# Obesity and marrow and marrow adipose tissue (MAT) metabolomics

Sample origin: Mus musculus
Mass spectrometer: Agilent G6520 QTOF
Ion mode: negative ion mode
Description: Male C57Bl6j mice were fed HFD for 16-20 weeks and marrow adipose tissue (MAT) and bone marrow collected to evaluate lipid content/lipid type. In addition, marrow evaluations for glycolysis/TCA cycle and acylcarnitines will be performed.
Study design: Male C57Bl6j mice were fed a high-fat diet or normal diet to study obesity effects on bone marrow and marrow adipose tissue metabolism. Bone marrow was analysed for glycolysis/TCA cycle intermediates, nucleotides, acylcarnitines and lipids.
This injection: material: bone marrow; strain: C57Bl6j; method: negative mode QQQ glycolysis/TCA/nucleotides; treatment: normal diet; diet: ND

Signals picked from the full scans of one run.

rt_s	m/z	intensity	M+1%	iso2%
90	572.485	2.5e4	39	40
90	279.235	5.9e3	21	-
91	281.251	6.1e3	25	-
98	816.558	5.9e3	52	83
99	792.542	6.7e3	47	83
107	556.324	8.9e3	-	-
120	281.251	9.1e4	22	-
120	536.509	7.9e4	39	13
120	279.235	7.3e4	20	-
120	255.235	6.3e4	19	-
120	283.266	2.6e4	20	-
120	253.219	2.3e4	17	-
120	646.617	2.0e4	49	16
120	554.343	1.4e4	35	-
120	699.524	1.2e4	48	-
120	868.603	1.2e4	-	-
120	303.235	1.1e4	23	-
120	826.597	9.8e3	61	102
120	653.496	9.5e3	-	-
120	285.225	9.0e3	26	-
120	697.486	7.9e3	-	-
120	655.509	7.6e3	-	-
120	389.274	7.4e3	-	-
120	756.554	7.4e3	47	-
120	673.485	7.3e3	44	79
120	309.225	6.9e3	29	-
120	327.234	6.8e3	-	-
120	758.571	6.5e3	50	-
120	830.609	6.4e3	44	42
120	852.613	6.3e3	50	69
120	782.571	5.8e3	39	-
121	572.485	1.2e5	37	42
121	816.572	3.5e4	50	-
121	818.585	3.4e4	44	38
121	682.592	3.3e4	47	39
121	761.585	2.9e4	51	26
121	596.529	2.8e4	43	20
121	840.571	2.8e4	50	-
121	792.560	2.3e4	45	-
121	842.582	2.1e4	47	-
